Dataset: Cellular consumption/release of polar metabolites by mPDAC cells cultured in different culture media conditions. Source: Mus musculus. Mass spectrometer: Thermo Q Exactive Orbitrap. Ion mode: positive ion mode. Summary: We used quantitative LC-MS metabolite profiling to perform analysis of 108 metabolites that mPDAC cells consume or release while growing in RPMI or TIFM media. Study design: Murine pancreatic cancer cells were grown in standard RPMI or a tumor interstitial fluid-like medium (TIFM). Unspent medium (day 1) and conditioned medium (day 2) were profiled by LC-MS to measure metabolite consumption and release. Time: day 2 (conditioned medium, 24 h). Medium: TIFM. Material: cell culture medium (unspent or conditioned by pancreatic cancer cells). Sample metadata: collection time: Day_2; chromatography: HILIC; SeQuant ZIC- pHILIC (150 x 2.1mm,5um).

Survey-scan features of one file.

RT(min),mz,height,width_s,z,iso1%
12.83,234.078,8.6e5,11,1,8
12.83,297.058,5.1e5,18,-,-
12.83,212.106,1.1e5,19,-,-
12.83,137.110,9.0e4,5,-,-
12.85,194.085,8.5e5,329,-,-
12.85,135.101,1.3e5,6,-,-
12.85,212.085,1.2e5,42,-,-
12.85,236.056,1.2e5,8,-,-
12.85,315.159,7.9e4,13,-,-
12.85,299.055,7.4e4,19,-,-
12.85,429.013,7.0e4,12,-,-
12.87,236.999,5.4e5,19,-,-
12.87,275.105,6.6e4,10,-,-
12.87,225.124,5.4e4,106,-,-
12.87,271.361,4.3e4,8,-,-
12.87,274.042,4.2e4,10,-,-
12.87,451.008,4.1e4,10,-,-
12.89,105.074,3.0e5,15,-,-
12.89,138.059,1.2e5,12,-,-
12.89,212.128,9.9e4,11,-,-
12.89,278.013,9.4e4,20,-,-
12.89,306.182,7.1e4,37,-,-
12.89,278.026,6.7e4,14,-,-
12.89,188.444,6.6e4,26,-,-
12.89,166.050,5.1e4,17,-,-
12.89,253.047,4.8e4,8,-,-
12.89,174.186,3.9e4,24,-,-
12.89,238.156,3.8e4,13,-,-
12.91,70.065,6.8e5,6,-,-
12.91,133.092,4.9e5,7,-,-
12.91,133.091,3.5e5,8,-,-
12.91,133.089,1.4e5,10,-,-
12.91,201.160,9.6e4,42,-,-
12.91,116.075,8.1e4,16,-,-
12.91,553.803,6.8e4,8,-,-
12.91,278.249,6.3e4,36,-,-
12.91,276.145,5.8e4,20,-,-
12.91,523.458,5.5e4,25,-,-
12.91,360.180,5.4e4,15,-,-
12.91,145.986,4.8e4,205,-,-
12.91,211.170,4.7e4,59,-,-
12.91,287.221,4.3e4,32,-,-
12.91,253.192,4.2e4,18,-,-
12.93,158.154,2.5e5,331,-,-
12.93,313.177,1.6e5,221,-,-
12.93,310.238,1.4e5,25,-,-
12.93,174.149,8.2e4,143,-,-
12.93,753.791,6.5e4,24,-,-
12.93,196.081,5.5e4,40,-,-
12.93,293.223,5.1e4,31,-,-
12.93,369.076,4.9e4,10,-,-
12.93,149.060,4.8e4,10,-,-
12.93,188.448,4.1e4,8,-,-
12.93,299.995,3.9e4,20,-,-
12.93,197.556,3.8e4,24,-,-
12.95,171.150,6.1e5,332,-,-
12.95,133.111,2.8e5,6,-,-
12.95,166.108,2.1e5,333,-,-
12.95,344.186,1.8e5,16,-,-
12.95,238.181,1.6e5,154,-,-
12.95,161.097,1.5e5,77,-,-
12.95,145.098,1.3e5,89,-,-
12.95,258.981,1.2e5,14,-,-
12.95,662.504,6.9e4,19,-,-
12.95,168.124,6.8e4,34,-,-
12.95,865.318,6.3e4,7,-,-
12.95,300.202,6.3e4,38,-,-
12.95,213.124,5.9e4,30,-,-
12.95,159.458,5.7e4,22,-,-
12.95,92.482,5.3e4,23,-,-
12.95,401.248,4.9e4,14,-,-
12.95,384.582,4.6e4,22,-,-
12.95,163.076,4.6e4,18,-,-
12.95,208.134,4.3e4,29,-,-
12.95,168.776,4.2e4,30,-,-
12.95,252.973,4.0e4,8,-,-
12.95,186.149,4.0e4,109,-,-
12.95,142.098,3.7e4,23,-,-
12.97,70.065,8.5e5,11,1,5
12.97,203.184,3.2e5,331,-,-
12.97,74.079,2.1e5,7,-,-
12.97,424.001,8.8e4,20,-,-
12.97,149.024,7.4e4,60,-,-
12.97,394.353,5.5e4,41,-,-
12.97,119.082,5.2e4,20,-,-
12.97,177.128,5.1e4,40,-,-
12.97,347.095,4.9e4,5,-,-
12.97,256.782,4.8e4,29,-,-
12.97,271.364,4.8e4,17,-,-
12.97,107.608,4.4e4,20,-,-
12.97,167.082,4.4e4,10,-,-
12.97,275.278,4.2e4,38,-,-
12.97,162.562,4.2e4,24,-,-
12.99,135.085,9.3e5,12,-,-
12.99,120.104,7.1e5,19,-,-
12.99,137.111,7.0e5,20,-,-
12.99,135.102,4.2e5,23,-,-
12.99,280.166,1.9e5,181,-,-
12.99,154.045,1.8e5,48,-,-
12.99,140.119,1.3e5,30,-,-
12.99,135.104,1.3e5,17,-,-
12.99,130.107,1.3e5,53,-,-
12.99,214.100,1.2e5,41,-,-
12.99,229.200,9.8e4,63,-,-
12.99,131.163,7.8e4,17,-,-
12.99,158.082,7.8e4,111,-,-
12.99,103.087,6.2e4,23,-,-
12.99,294.207,6.1e4,25,-,-
12.99,168.077,5.9e4,87,-,-
12.99,114.092,5.8e4,36,-,-
12.99,264.963,5.0e4,26,-,-
12.99,506.434,4.8e4,12,-,-
12.99,212.165,4.8e4,75,-,-
12.99,586.862,4.7e4,34,-,-
12.99,221.018,4.2e4,14,-,-
12.99,198.124,4.0e4,11,-,-
13.01,210.090,5.4e5,16,-,-
13.01,139.111,1.8e5,23,-,-
13.01,270.204,1.2e5,8,-,-
13.01,135.587,1.0e5,14,-,-
13.01,182.078,9.8e4,14,-,-
13.01,213.094,7.1e4,36,-,-
13.01,224.129,6.7e4,35,-,-
13.01,228.124,6.3e4,136,-,-
13.01,283.166,5.3e4,38,-,-
13.01,246.134,5.1e4,20,-,-
13.01,350.419,5.1e4,25,-,-
13.01,349.203,4.9e4,8,-,-
13.01,294.447,4.9e4,35,-,-
13.01,256.176,4.6e4,30,-,-
13.01,227.562,4.0e4,8,-,-
13.01,232.649,4.0e4,25,-,-
13.01,214.181,4.0e4,37,-,-
13.01,173.129,3.8e4,112,-,-
13.03,277.200,2.8e5,218,-,-
13.03,265.188,2.4e5,12,-,-
13.03,74.079,1.8e5,14,-,-
13.03,211.075,1.5e5,19,-,-
13.03,143.082,9.8e4,86,-,-
13.03,297.021,7.3e4,10,-,-
13.03,240.171,7.0e4,32,-,-
13.03,331.134,7.0e4,13,-,-
13.03,297.218,6.6e4,49,-,-
13.03,341.052,6.6e4,11,-,-
13.03,175.054,6.4e4,19,-,-
13.03,159.574,6.3e4,26,-,-
13.03,234.186,6.2e4,50,-,-
13.03,180.102,6.1e4,46,-,-
13.03,275.039,5.6e4,14,-,-
13.03,391.071,5.2e4,17,-,-
13.03,188.461,5.1e4,8,-,-
13.03,192.272,4.9e4,17,-,-
13.03,158.118,4.8e4,24,-,-
13.03,103.956,4.8e4,41,-,-
13.03,455.001,4.8e4,12,-,-
13.03,141.066,4.6e4,29,-,-
13.03,245.195,4.5e4,32,-,-
13.03,469.810,4.4e4,29,-,-
13.03,211.765,4.2e4,14,-,-
13.03,171.138,4.2e4,57,-,-
13.03,128.709,4.1e4,34,-,-
13.03,179.950,3.9e4,13,-,-
13.03,164.137,3.8e4,41,-,-
13.03,411.564,3.8e4,14,-,-
13.05,133.102,6.1e5,14,-,-
13.05,155.079,2.4e5,16,-,-
13.05,212.140,2.0e5,257,-,-
13.05,133.106,1.9e5,14,-,-
13.05,150.113,1.6e5,208,-,-
13.05,133.117,1.5e5,8,-,-
13.05,138.119,1.3e5,20,-,-
13.05,159.516,1.1e5,5,-,-
13.05,172.097,9.5e4,131,-,-
13.05,138.107,7.6e4,17,-,-
13.05,210.113,7.4e4,31,-,-
13.05,238.200,6.1e4,109,-,-
13.05,340.349,6.0e4,19,-,-
13.05,246.207,5.7e4,10,-,-
13.05,228.233,5.6e4,14,-,-
13.05,142.123,5.2e4,28,-,-
13.05,259.191,4.9e4,64,-,-
13.05,216.327,4.6e4,30,-,-
13.05,139.121,4.5e4,14,-,-
13.05,128.350,4.2e4,28,-,-
13.05,283.026,4.1e4,14,-,-
13.05,138.135,4.1e4,10,-,-
13.05,190.958,4.0e4,10,-,-
13.07,117.074,5.2e5,23,1,8
13.07,133.112,4.5e5,5,1,11
13.07,177.062,4.0e5,17,-,-
13.07,133.081,3.6e5,13,-,-
13.07,178.123,1.4e5,128,-,-
13.07,638.072,1.1e5,19,-,-
13.07,138.059,9.0e4,28,-,-
13.07,160.181,8.9e4,13,-,-
13.07,279.160,7.6e4,36,-,-
13.07,553.853,7.4e4,8,-,-
13.07,244.119,6.7e4,139,-,-
13.07,309.152,6.3e4,8,-,-
13.07,335.042,6.3e4,7,-,-
